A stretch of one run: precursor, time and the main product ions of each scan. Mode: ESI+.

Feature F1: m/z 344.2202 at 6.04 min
m/z        intensité
---------------------
120.987    7
156.139    9
222.098    11
272.197    17
307.266    7
308.173    100
309.180    20
310.166    50
311.173    7
344.220    9

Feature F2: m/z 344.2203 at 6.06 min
m/z        intensité
---------------------
198.089    3
228.147    4
239.090    3
272.199    9
273.202    3
279.189    3
299.210    3
308.174    100
309.179    20
310.171    21

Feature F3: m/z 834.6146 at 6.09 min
m/z        intensité
---------------------
117.073    16
210.146    16
466.183    15
505.250    15
551.265    18
579.256    16
606.306    14
694.320    100
695.328    43
696.332    23

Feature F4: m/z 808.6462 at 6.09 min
m/z        intensité
---------------------
116.070    44
331.144    45
359.141    100
360.139    40
425.205    37
444.198    86
445.196    46
499.255    44
557.280    65
676.199    37

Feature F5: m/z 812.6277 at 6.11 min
m/z        intensité
---------------------
116.070    47
256.190    67
331.142    90
359.140    96
444.194    100
557.277    48
558.284    49
808.484    61
809.485    73
810.491    70

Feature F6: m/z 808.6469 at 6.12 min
m/z        intensité
---------------------
182.062    48
256.190    48
331.146    44
359.137    75
425.204    46
444.194    100
496.232    39
553.294    36
557.273    78
558.272    49

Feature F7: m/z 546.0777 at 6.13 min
m/z        intensité
---------------------
112.019    24
143.063    100
144.065    11
145.054    17
153.999    15
188.944    11
189.975    14
191.973    13
221.076    10
543.972    24

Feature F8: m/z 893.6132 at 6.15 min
m/z        intensité
---------------------
220.934    64
238.115    78
239.133    89
242.019    64
294.007    67
617.287    71
685.337    73
715.373    100
716.357    66
891.275    66

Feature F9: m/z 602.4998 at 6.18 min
m/z        intensité
---------------------
197.078    11
224.166    16
226.140    16
230.105    12
248.122    87
264.152    13
362.190    100
363.189    18
376.221    16
489.286    25

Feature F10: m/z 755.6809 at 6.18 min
m/z        intensité
---------------------
138.091    70
257.237    79
365.221    67
367.247    79
387.245    100
433.225    84
531.151    65
540.831    76
627.295    75
712.057    78

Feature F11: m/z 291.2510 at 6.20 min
m/z        intensité
---------------------
145.098    85
179.969    78
184.925    76
191.105    70
191.141    72
213.072    73
214.913    76
219.169    72
273.215    100
289.215    76

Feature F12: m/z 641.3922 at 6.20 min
m/z        intensité
---------------------
460.682    34
471.215    29
486.218    31
505.215    41
511.205    32
549.206    45
550.224    36
577.215    63
623.251    70
639.404    100

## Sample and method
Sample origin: Cyanobacteria
Acquired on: maXis
Preparation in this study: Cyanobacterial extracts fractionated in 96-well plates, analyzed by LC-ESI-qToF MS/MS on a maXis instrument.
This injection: method: LC-ESI-qToF MS/MS, maXis
Title: Cyanobacteria
